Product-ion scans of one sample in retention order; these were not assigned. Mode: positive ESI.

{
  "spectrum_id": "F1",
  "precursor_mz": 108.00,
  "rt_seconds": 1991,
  "m_z": [55.9347, 62.0187, 71.9293, 72.9371, 80.0495, 80.0575, 90.9478, 92.0576, 93.0574, 106.0733],
  "abundance": [16, 80, 100, 20, 31, 7, 21, 35, 33, 14]
}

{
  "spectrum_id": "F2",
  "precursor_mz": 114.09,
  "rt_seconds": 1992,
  "m_z": [62.0240, 71.0291, 80.0343, 100.0243],
  "abundance": [4, 100, 42, 15]
}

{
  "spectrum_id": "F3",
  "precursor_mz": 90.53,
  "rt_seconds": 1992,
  "m_z": [56.9651, 65.0388],
  "abundance": [100, 23]
}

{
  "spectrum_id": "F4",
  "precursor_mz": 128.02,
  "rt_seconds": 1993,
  "m_z": [55.9347, 62.0187, 62.9901, 71.9294, 72.9371, 90.9477, 100.0243, 105.0033, 118.0348, 123.0138],
  "abundance": [11, 100, 8, 81, 18, 10, 8, 19, 6, 7]
}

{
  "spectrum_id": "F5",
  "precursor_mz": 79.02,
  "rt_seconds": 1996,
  "m_z": [61.0109, 62.0187, 62.9901, 63.9979, 79.0212],
  "abundance": [23, 7, 4, 100, 79]
}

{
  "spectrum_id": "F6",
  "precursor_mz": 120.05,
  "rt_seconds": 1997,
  "m_z": [56.9651, 61.0109, 62.0187, 62.9901, 63.9980, 79.0212, 86.0036, 95.0089],
  "abundance": [7, 13, 3, 5, 56, 100, 5, 5]
}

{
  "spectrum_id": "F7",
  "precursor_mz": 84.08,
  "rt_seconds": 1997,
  "m_z": [53.0026, 55.0545, 56.0498, 58.0028, 84.0808],
  "abundance": [14, 3, 45, 2, 100]
}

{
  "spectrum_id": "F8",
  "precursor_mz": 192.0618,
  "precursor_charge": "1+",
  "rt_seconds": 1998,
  "m_z": [68.9822, 82.0137, 86.9927, 100.0243, 105.0033, 118.0349, 123.0138, 128.0192, 146.0298, 151.0353],
  "abundance": [8, 4, 26, 54, 100, 42, 41, 92, 36, 7]
}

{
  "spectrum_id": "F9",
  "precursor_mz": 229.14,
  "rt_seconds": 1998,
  "m_z": [55.9347, 79.0212, 105.0034, 121.9882, 137.0118, 139.9987, 155.0223, 165.0068, 183.0173, 229.1411],
  "abundance": [12, 28, 13, 15, 100, 11, 89, 63, 28, 73]
}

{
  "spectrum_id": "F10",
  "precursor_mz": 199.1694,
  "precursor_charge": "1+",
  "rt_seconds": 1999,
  "m_z": [53.0026, 55.0546, 69.0700, 83.0855, 97.0076, 111.1169, 125.0026],
  "abundance": [13, 23, 100, 4, 8, 31, 4]
}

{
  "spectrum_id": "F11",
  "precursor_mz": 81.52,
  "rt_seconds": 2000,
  "m_z": [63.0067, 64.0145, 64.9859, 65.9937],
  "abundance": [22, 7, 3, 100]
}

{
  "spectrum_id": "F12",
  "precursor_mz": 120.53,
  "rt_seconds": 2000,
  "m_z": [56.9651, 61.0109, 62.0187, 62.9902, 63.9980, 79.0212, 80.0246, 86.0036, 95.0089],
  "abundance": [19, 13, 4, 8, 63, 100, 5, 12, 13]
}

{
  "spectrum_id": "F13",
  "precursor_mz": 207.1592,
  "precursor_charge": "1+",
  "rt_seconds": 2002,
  "m_z": [53.0027, 55.0546, 57.0702, 79.0211, 83.0855, 89.0597, 101.0962, 107.0702, 133.0860, 155.0226],
  "abundance": [8, 26, 55, 5, 5, 100, 14, 5, 5, 5]
}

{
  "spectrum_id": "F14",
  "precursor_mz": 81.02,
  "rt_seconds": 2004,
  "m_z": [63.0067, 64.0145, 64.9859, 65.9937, 81.0170],
  "abundance": [25, 7, 3, 100, 81]
}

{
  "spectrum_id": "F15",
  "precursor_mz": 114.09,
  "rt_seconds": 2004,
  "m_z": [62.0240, 71.0292, 80.0344, 80.9313, 82.0138, 91.0012, 100.0243, 114.0914],
  "abundance": [3, 100, 50, 4, 3, 5, 17, 4]
}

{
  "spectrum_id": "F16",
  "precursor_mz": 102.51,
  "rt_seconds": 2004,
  "m_z": [56.9651, 61.0399, 100.0244],
  "abundance": [100, 12, 10]
}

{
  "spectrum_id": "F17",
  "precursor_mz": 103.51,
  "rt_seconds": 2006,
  "m_z": [58.0654, 58.9611, 60.9580, 62.9292, 65.9256, 80.0343, 82.0137, 82.9282, 100.0244, 101.0251],
  "abundance": [10, 3, 37, 14, 5, 3, 9, 14, 100, 17]
}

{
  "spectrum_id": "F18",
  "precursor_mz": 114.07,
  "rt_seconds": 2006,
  "m_z": [62.0240, 63.9288, 71.0292, 80.0344, 80.9314, 82.0138, 91.0012, 100.0244],
  "abundance": [4, 3, 100, 47, 7, 3, 9, 18]
}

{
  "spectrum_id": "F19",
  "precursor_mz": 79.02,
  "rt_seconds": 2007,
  "m_z": [61.0109, 62.0187, 62.9901, 63.9979, 79.0212],
  "abundance": [23, 7, 4, 100, 79]
}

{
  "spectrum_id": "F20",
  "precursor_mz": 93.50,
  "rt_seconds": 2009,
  "m_z": [58.9980, 71.0291, 77.0083, 79.0003, 80.0344, 82.0137, 89.0395],
  "abundance": [22, 100, 9, 4, 52, 23, 4]
}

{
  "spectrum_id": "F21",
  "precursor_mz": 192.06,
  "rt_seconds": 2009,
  "m_z": [86.9927, 100.0243, 105.0033, 105.9630, 106.9663, 118.0349, 123.0138, 128.0193, 146.0299, 151.0353],
  "abundance": [18, 52, 100, 21, 11, 36, 45, 91, 35, 11]
}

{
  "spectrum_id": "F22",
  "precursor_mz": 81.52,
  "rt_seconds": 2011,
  "m_z": [63.0067, 64.0145, 64.9859, 65.9937],
  "abundance": [24, 7, 3, 100]
}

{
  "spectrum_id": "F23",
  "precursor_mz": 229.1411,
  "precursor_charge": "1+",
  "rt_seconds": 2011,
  "m_z": [61.0108, 63.9979, 79.0212, 80.0245, 137.0118, 142.9506, 155.0224, 165.0068, 183.0174, 229.1412],
  "abundance": [6, 9, 26, 8, 42, 9, 39, 30, 10, 100]
}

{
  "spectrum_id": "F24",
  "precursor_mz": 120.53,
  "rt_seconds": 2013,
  "m_z": [56.9651, 61.0109, 62.0187, 62.9901, 63.9979, 79.0212, 80.0245, 86.0036, 95.0089],
  "abundance": [23, 13, 3, 11, 66, 100, 5, 12, 15]
}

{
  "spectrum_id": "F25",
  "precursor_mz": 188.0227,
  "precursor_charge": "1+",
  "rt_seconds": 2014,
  "m_z": [61.0109, 64.9274, 79.0212, 105.0034, 121.9882, 137.0118, 139.9990, 155.0223, 165.0068, 183.0174],
  "abundance": [10, 13, 41, 18, 16, 100, 14, 89, 43, 21]
}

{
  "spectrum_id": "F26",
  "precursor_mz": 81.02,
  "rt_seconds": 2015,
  "m_z": [63.0067, 64.0145, 64.9859, 65.9937, 81.0170],
  "abundance": [24, 7, 4, 100, 81]
}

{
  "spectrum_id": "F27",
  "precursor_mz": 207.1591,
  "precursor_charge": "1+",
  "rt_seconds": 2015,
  "m_z": [53.0026, 55.0546, 57.0702, 61.0109, 63.9980, 79.0212, 89.0597, 101.0962, 107.0703, 144.9473],
  "abundance": [9, 26, 58, 6, 7, 13, 100, 11, 9, 9]
}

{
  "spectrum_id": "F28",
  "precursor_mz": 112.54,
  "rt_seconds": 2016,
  "m_z": [60.9579, 61.0109, 62.9901, 78.0133, 82.0111, 87.0200, 91.0163, 100.0243, 101.0254, 101.0308],
  "abundance": [3, 14, 96, 44, 100, 4, 63, 27, 3, 9]
}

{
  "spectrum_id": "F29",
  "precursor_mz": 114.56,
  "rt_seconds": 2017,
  "m_z": [58.9981, 65.9256, 71.0291, 80.0343, 80.9314, 82.0138, 82.9282, 91.0011, 91.9996, 100.0243],
  "abundance": [4, 5, 100, 51, 8, 4, 11, 6, 12, 23]
}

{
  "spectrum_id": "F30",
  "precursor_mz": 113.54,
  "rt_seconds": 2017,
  "m_z": [62.9901, 63.9288, 80.9314, 86.0600, 91.0012, 92.0150, 98.9419, 100.0064, 103.9473, 107.9422],
  "abundance": [10, 45, 100, 8, 94, 8, 21, 17, 10, 19]
}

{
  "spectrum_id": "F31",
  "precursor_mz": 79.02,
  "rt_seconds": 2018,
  "m_z": [61.0109, 62.0187, 62.9901, 63.9979, 79.0212],
  "abundance": [23, 7, 3, 100, 79]
}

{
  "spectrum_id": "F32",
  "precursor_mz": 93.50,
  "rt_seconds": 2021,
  "m_z": [58.9980, 71.0292, 77.0084, 80.0344, 82.0139, 89.0396],
  "abundance": [14, 100, 10, 38, 20, 3]
}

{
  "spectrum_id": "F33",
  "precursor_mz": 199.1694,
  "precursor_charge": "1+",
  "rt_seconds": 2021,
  "m_z": [53.0026, 55.0546, 69.0700, 97.0077, 111.1169, 125.0025],
  "abundance": [11, 18, 100, 5, 32, 5]
}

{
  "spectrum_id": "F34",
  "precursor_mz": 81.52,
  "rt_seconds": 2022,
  "m_z": [63.0067, 64.0145, 64.9859, 65.9937],
  "abundance": [23, 8, 4, 100]
}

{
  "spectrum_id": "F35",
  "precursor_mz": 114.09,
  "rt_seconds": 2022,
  "m_z": [62.0240, 63.9288, 71.0292, 80.0344, 80.9313, 82.0137, 91.0012, 98.9419, 100.0243, 114.0914],
  "abundance": [4, 6, 100, 57, 13, 4, 18, 4, 20, 12]
}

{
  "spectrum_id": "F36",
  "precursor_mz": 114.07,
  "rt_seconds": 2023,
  "m_z": [63.9288, 71.0292, 80.0344, 80.9314, 82.0138, 91.0012, 98.9419, 100.0064, 100.0243, 114.0663],
  "abundance": [8, 100, 56, 16, 4, 18, 4, 4, 22, 4]
}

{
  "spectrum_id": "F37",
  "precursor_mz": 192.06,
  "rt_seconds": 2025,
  "m_z": [86.9928, 100.0244, 105.0034, 105.9630, 106.9663, 118.0349, 123.0139, 128.0193, 146.0299, 151.0354],
  "abundance": [19, 54, 100, 29, 14, 39, 44, 95, 36, 11]
}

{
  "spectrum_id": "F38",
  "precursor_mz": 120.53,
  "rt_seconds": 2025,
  "m_z": [56.9651, 61.0109, 62.0187, 62.9901, 63.9979, 79.0212, 80.0246, 86.0035, 95.0089],
  "abundance": [21, 13, 3, 10, 61, 100, 6, 13, 16]
}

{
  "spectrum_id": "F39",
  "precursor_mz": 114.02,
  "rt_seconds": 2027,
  "m_z": [58.9981, 63.9288, 71.0291, 80.0343, 80.9313, 82.0137, 91.0011, 100.0063, 100.0243, 107.9421],
  "abundance": [4, 8, 100, 49, 16, 4, 21, 4, 20, 4]
}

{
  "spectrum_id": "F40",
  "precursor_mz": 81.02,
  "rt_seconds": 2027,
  "m_z": [63.0067, 64.0145, 64.9859, 65.9937, 81.0170],
  "abundance": [26, 8, 4, 100, 81]
}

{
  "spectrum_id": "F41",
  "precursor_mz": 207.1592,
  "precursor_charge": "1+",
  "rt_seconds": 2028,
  "m_z": [53.0025, 55.0546, 57.0702, 59.0494, 79.0212, 83.0855, 89.0597, 101.0961, 107.0702, 133.0859],
  "abundance": [8, 27, 65, 6, 7, 6, 100, 17, 11, 7]
}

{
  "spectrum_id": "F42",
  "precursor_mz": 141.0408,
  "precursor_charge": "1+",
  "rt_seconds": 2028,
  "m_z": [56.9651, 62.9901, 63.9979, 67.9350, 74.9753, 79.0212, 86.0035, 95.0089, 100.0243, 118.0349],
  "abundance": [100, 29, 57, 7, 6, 24, 17, 15, 18, 15]
}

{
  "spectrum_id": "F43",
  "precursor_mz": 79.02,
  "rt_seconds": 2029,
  "m_z": [61.0109, 62.0187, 62.9901, 63.9979, 79.0212],
  "abundance": [23, 8, 4, 100, 80]
}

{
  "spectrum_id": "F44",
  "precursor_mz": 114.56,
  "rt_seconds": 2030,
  "m_z": [58.9981, 71.0291, 80.0344, 80.9314, 82.9282, 91.0012, 91.9996, 100.0243],
  "abundance": [3, 100, 49, 3, 5, 4, 8, 19]
}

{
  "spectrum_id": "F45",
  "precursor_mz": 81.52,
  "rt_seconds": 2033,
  "m_z": [56.9651, 63.0067, 64.0144, 64.9859, 65.9937],
  "abundance": [4, 21, 7, 4, 100]
}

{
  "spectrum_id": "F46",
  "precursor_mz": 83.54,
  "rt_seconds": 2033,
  "m_z": [53.0025, 55.0546, 56.0498, 61.9587],
  "abundance": [26, 12, 100, 10]
}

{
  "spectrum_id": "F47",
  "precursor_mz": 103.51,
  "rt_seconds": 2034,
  "m_z": [56.9651, 58.0653, 58.9611, 60.9579, 62.9292, 65.9256, 82.9282, 100.0243, 100.9387, 101.0251],
  "abundance": [13, 13, 18, 100, 21, 13, 27, 83, 11, 12]
}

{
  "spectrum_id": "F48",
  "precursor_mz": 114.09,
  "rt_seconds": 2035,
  "m_z": [62.0241, 63.9288, 71.0292, 77.0084, 80.0344, 80.9314, 91.0012, 98.9419, 100.0244, 114.0914],
  "abundance": [3, 7, 100, 3, 55, 13, 20, 4, 18, 13]
}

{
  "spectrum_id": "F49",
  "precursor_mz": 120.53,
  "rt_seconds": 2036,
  "m_z": [56.9651, 61.0109, 62.0187, 62.9901, 63.9979, 79.0212, 80.0246, 86.0036, 95.0088],
  "abundance": [28, 14, 4, 11, 62, 100, 4, 13, 20]
}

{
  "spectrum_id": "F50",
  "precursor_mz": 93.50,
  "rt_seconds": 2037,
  "m_z": [58.9981, 62.0240, 71.0292, 77.0084, 80.0344, 82.0138],
  "abundance": [16, 4, 100, 14, 52, 19]
}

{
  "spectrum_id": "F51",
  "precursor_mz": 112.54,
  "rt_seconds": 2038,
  "m_z": [57.0701, 61.0108, 62.9901, 70.0733, 78.0133, 82.0111, 87.0201, 91.0164, 100.0244, 101.0309],
  "abundance": [4, 11, 100, 5, 41, 88, 5, 66, 30, 4]
}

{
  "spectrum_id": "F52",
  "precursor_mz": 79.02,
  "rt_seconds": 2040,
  "m_z": [61.0109, 62.0187, 62.9901, 63.9979, 79.0212],
  "abundance": [23, 7, 4, 100, 77]
}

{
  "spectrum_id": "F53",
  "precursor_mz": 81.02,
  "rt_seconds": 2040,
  "m_z": [63.0067, 64.0145, 64.9859, 65.9937, 81.0170],
  "abundance": [24, 8, 3, 100, 79]
}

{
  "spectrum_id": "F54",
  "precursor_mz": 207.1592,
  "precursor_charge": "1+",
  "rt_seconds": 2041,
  "m_z": [53.0025, 55.0546, 56.9650, 57.0702, 79.0212, 83.0855, 89.0597, 101.0962, 107.0703, 133.0858],
  "abundance": [6, 29, 7, 56, 12, 8, 100, 12, 9, 7]
}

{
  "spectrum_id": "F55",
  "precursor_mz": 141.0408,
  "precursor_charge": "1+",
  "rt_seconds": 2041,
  "m_z": [56.9651, 62.9901, 63.9979, 74.9754, 76.9983, 79.0212, 86.0036, 95.0089, 100.0243, 118.0349],
  "abundance": [100, 32, 61, 5, 5, 21, 38, 37, 7, 5]
}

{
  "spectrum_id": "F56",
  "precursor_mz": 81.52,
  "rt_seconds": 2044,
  "m_z": [56.9651, 63.0067, 64.0145, 64.9859, 65.9937],
  "abundance": [15, 19, 9, 4, 100]
}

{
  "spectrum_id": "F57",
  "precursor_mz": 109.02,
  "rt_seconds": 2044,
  "m_z": [56.9651, 62.9902, 63.9980, 70.9418, 71.9403, 79.0212, 86.0036, 86.0062, 88.9525, 95.0089],
  "abundance": [100, 33, 57, 14, 24, 17, 34, 6, 6, 49]
}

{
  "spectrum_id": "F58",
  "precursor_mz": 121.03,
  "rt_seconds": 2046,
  "m_z": [56.9651, 62.9901, 63.9980, 76.9982, 79.0213, 80.0246, 86.0036, 95.0089, 96.0068, 104.0142],
  "abundance": [100, 37, 68, 5, 24, 8, 59, 62, 10, 10]
}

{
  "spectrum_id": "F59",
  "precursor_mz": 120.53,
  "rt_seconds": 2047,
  "m_z": [56.9651, 61.0109, 62.9901, 63.9980, 74.9753, 79.0212, 86.0036, 86.9932, 95.0089, 104.0141],
  "abundance": [100, 5, 34, 79, 5, 51, 54, 6, 75, 8]
}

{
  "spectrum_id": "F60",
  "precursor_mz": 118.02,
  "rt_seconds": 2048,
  "m_z": [56.9651, 58.0653, 62.9902, 63.9980, 71.9519, 72.0444, 72.0808, 79.0212, 86.0036, 95.0089],
  "abundance": [100, 3, 23, 49, 4, 3, 10, 15, 40, 41]
}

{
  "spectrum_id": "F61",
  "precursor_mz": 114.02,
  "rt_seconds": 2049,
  "m_z": [63.9288, 71.0292, 80.0344, 80.9314, 86.0600, 91.0012, 91.0574, 98.9419, 100.0064, 100.0244],
  "abundance": [12, 100, 55, 25, 8, 31, 7, 9, 5, 20]
}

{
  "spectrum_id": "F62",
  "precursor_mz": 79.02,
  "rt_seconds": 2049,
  "m_z": [61.0109, 62.0187, 62.9901, 63.9979, 79.0211],
  "abundance": [23, 7, 4, 100, 77]
}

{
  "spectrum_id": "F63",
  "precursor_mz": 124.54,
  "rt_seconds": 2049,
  "m_z": [56.9651, 60.9579, 78.9682, 81.0144, 90.0196],
  "abundance": [4, 100, 3, 8, 14]
}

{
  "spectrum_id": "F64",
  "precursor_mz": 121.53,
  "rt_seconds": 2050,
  "m_z": [56.9651, 62.9293, 62.9901, 63.9979, 64.9859, 65.9937, 81.0170, 87.0015, 95.0088, 96.0067],
  "abundance": [100, 24, 16, 45, 16, 42, 43, 24, 20, 33]
}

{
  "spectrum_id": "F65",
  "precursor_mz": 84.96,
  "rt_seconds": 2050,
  "m_z": [56.9651, 71.9519, 84.9597],
  "abundance": [63, 100, 37]
}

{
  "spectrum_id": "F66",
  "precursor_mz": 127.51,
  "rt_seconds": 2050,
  "m_z": [56.9651, 62.9902, 71.9519, 84.0150, 84.9597, 86.0035, 86.0964, 93.0203, 95.0089, 105.0033],
  "abundance": [100, 6, 10, 10, 6, 9, 14, 12, 9, 9]
}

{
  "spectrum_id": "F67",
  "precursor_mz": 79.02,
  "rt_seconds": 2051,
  "m_z": [61.0109, 62.0187, 62.9901, 63.9979, 79.0212],
  "abundance": [24, 7, 4, 100, 79]
}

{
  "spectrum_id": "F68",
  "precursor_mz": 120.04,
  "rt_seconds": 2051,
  "m_z": [56.9651, 61.0109, 62.9901, 63.9980, 74.9754, 76.9982, 79.0212, 86.0036, 95.0089, 104.0142],
  "abundance": [94, 10, 37, 100, 4, 4, 78, 60, 75, 7]
}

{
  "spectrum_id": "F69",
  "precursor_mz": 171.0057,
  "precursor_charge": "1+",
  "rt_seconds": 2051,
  "m_z": [56.9651, 60.9579, 72.0444, 75.9448, 88.9526, 97.0076, 106.9632, 124.9738, 142.9844, 147.9897],
  "abundance": [7, 33, 9, 42, 100, 8, 40, 40, 9, 8]
}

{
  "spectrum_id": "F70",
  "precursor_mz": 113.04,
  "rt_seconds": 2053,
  "m_z": [56.9651, 60.9580, 61.0109, 62.9902, 67.0544, 78.0134, 82.0111, 91.0163, 92.0149, 100.0245],
  "abundance": [6, 100, 4, 39, 5, 18, 26, 6, 4, 4]
}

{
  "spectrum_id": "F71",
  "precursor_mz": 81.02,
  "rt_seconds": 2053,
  "m_z": [56.9651, 63.0067, 64.0145, 65.9937, 81.0171],
  "abundance": [10, 24, 6, 100, 76]
}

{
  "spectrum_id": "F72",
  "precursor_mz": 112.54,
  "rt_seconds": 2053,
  "m_z": [56.9651, 58.9611, 60.9580, 61.0109, 62.9902, 78.0133, 82.0111, 91.0164, 100.0244, 101.0309],
  "abundance": [49, 19, 100, 22, 83, 45, 81, 40, 27, 9]
}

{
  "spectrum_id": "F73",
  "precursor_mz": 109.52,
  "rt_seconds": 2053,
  "m_z": [55.9346, 56.9651, 62.9901, 63.9980, 72.9372, 86.0035, 87.0041, 90.9478, 95.0089, 96.0093],
  "abundance": [20, 100, 19, 49, 92, 29, 23, 41, 31, 19]
}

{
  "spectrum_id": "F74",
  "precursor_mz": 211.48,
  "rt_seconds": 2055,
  "m_z": [56.9651, 71.9519, 75.9448, 84.9597, 88.9526, 102.9703, 106.9632, 120.9809, 124.9738, 176.9385],
  "abundance": [53, 39, 12, 100, 33, 39, 15, 36, 12, 11]
}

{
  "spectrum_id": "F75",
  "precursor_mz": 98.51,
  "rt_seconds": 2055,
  "m_z": [55.9346, 56.9651, 57.0702, 72.9372, 90.9477],
  "abundance": [3, 100, 4, 23, 11]
}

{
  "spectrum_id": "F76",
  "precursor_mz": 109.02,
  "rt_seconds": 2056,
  "m_z": [56.9651, 62.9901, 63.9979, 79.0211, 86.0036, 95.0089, 104.0142],
  "abundance": [100, 21, 46, 11, 20, 27, 4]
}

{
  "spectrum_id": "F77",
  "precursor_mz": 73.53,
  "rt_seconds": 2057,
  "m_z": [53.0025, 55.0546, 56.0498, 57.0338, 57.0451, 57.0702, 58.0290, 60.3478, 60.9298, 63.7088],
  "abundance": [11, 100, 39, 8, 16, 18, 9, 6, 6, 8]
}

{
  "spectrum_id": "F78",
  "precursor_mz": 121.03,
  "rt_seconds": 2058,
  "m_z": [56.9651, 62.9901, 63.9980, 65.9936, 79.0213, 86.0036, 87.0016, 95.0089, 96.0067, 104.0140],
  "abundance": [100, 29, 58, 4, 21, 48, 3, 62, 3, 4]
}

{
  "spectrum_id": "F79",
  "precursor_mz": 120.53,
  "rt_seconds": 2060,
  "m_z": [56.9651, 61.0109, 62.9902, 63.9980, 74.9753, 77.9879, 79.0212, 86.0036, 95.0089, 104.0139],
  "abundance": [100, 6, 39, 81, 4, 5, 48, 56, 67, 8]
}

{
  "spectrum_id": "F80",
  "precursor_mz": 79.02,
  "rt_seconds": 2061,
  "m_z": [61.0109, 62.0187, 62.9901, 63.9979, 79.0212],
  "abundance": [24, 7, 3, 100, 78]
}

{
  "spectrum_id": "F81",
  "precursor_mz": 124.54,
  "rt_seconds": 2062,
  "m_z": [56.9651, 60.9579, 81.0143, 90.0196],
  "abundance": [4, 100, 9, 13]
}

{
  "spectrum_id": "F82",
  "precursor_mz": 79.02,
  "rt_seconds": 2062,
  "m_z": [61.0109, 62.0187, 62.9901, 63.9979, 79.0212],
  "abundance": [24, 7, 4, 100, 80]
}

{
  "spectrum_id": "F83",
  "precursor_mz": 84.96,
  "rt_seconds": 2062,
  "m_z": [56.9651, 57.0531, 71.9519, 84.9597],
  "abundance": [66, 3, 100, 26]
}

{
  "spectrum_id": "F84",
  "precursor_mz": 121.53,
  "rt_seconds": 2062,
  "m_z": [56.9651, 63.9979, 64.9859, 65.9937, 79.0213, 81.0170, 86.0035, 87.0015, 95.0089, 96.0068],
  "abundance": [100, 37, 21, 50, 21, 46, 19, 36, 20, 40]
}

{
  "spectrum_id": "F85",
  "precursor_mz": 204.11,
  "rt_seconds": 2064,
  "m_z": [56.9651, 69.0700, 71.9520, 84.9597, 102.9703, 120.9809, 180.9843],
  "abundance": [17, 3, 23, 100, 27, 10, 9]
}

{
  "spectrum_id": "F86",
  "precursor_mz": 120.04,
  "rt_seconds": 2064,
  "m_z": [56.9651, 61.0109, 62.9902, 63.9980, 76.9983, 77.9880, 79.0213, 86.0036, 95.0089, 104.0142],
  "abundance": [90, 11, 31, 100, 7, 7, 89, 50, 61, 6]
}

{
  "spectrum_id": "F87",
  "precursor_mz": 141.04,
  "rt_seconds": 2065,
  "m_z": [56.9651, 62.9901, 63.9979, 74.9754, 76.9982, 77.9879, 79.0212, 86.0035, 86.9932, 95.0089],
  "abundance": [100, 31, 62, 5, 11, 7, 22, 96, 5, 76]
}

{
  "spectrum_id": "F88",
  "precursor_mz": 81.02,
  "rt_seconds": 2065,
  "m_z": [56.9651, 63.0067, 64.0145, 65.9937, 81.0171],
  "abundance": [9, 24, 7, 100, 79]
}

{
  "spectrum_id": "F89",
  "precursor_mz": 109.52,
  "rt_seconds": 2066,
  "m_z": [55.9347, 56.9651, 62.9901, 63.9980, 71.9293, 72.9371, 86.0035, 87.0041, 90.9477, 96.0093],
  "abundance": [19, 77, 19, 32, 7, 100, 19, 67, 60, 28]
}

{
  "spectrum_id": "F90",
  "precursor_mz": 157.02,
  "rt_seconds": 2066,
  "m_z": [56.9651, 61.0109, 63.9980, 74.9310, 79.0213, 116.0019],
  "abundance": [80, 9, 27, 3, 100, 3]
}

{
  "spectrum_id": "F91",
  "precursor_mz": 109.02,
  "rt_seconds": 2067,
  "m_z": [56.9651, 62.9902, 63.9980, 71.9403, 79.0213, 86.0036, 86.0062, 95.0089],
  "abundance": [100, 24, 54, 3, 13, 23, 3, 37]
}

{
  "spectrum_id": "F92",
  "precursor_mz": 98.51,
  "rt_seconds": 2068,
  "m_z": [55.9347, 56.9651, 57.0702, 72.9372, 74.9753, 90.9477],
  "abundance": [5, 100, 5, 34, 4, 28]
}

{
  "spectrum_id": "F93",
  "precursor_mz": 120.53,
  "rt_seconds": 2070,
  "m_z": [56.9651, 61.0108, 62.9901, 63.9979, 76.9982, 79.0212, 86.0035, 95.0089, 104.0141],
  "abundance": [100, 6, 35, 76, 5, 51, 44, 58, 10]
}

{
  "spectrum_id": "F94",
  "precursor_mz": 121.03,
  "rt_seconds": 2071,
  "m_z": [56.9651, 62.9901, 63.9980, 65.9937, 74.9753, 79.0212, 86.0036, 95.0089, 96.0067, 104.0142],
  "abundance": [100, 30, 63, 5, 10, 26, 45, 64, 9, 5]
}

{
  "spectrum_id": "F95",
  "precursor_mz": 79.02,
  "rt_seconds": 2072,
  "m_z": [61.0109, 62.0187, 62.9901, 63.9979, 79.0212],
  "abundance": [25, 7, 3, 100, 80]
}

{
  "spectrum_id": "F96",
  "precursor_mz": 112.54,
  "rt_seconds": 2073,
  "m_z": [56.9651, 58.9611, 60.9579, 61.0109, 62.9901, 70.0732, 78.0133, 82.0111, 91.0163, 100.0244],
  "abundance": [33, 7, 100, 13, 86, 12, 34, 90, 49, 24]
}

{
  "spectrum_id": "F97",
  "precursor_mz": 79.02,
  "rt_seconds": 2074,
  "m_z": [61.0109, 62.0187, 62.9901, 63.9979, 79.0212],
  "abundance": [23, 7, 4, 100, 78]
}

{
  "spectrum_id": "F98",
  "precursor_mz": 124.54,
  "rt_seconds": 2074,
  "m_z": [56.9651, 59.9612, 60.9579, 78.9682, 81.0143, 90.0196],
  "abundance": [5, 3, 100, 4, 9, 13]
}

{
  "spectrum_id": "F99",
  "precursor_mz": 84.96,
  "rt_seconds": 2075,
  "m_z": [53.0025, 56.9651, 57.0531, 68.0243, 71.9519, 84.9597],
  "abundance": [8, 64, 3, 4, 100, 27]
}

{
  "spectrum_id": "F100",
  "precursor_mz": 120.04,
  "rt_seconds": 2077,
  "m_z": [56.9651, 61.0109, 62.9901, 63.9980, 76.9983, 77.9880, 79.0212, 86.0036, 95.0089, 104.0142],
  "abundance": [79, 12, 27, 95, 6, 3, 100, 54, 56, 7]
}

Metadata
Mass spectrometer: Q Exactive
Run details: material: metabolite standard mixture 3 (sugars, organic acids, phosphates, nucleotides); run type: standard; method: MS/MS fragmentation, positive mode
Dataset: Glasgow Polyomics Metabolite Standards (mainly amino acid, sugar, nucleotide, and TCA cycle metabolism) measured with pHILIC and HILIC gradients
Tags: Metabolite Standards, Reference Compounds, Amino acids, Sugars, TCA cycle intermediates, pHILIC
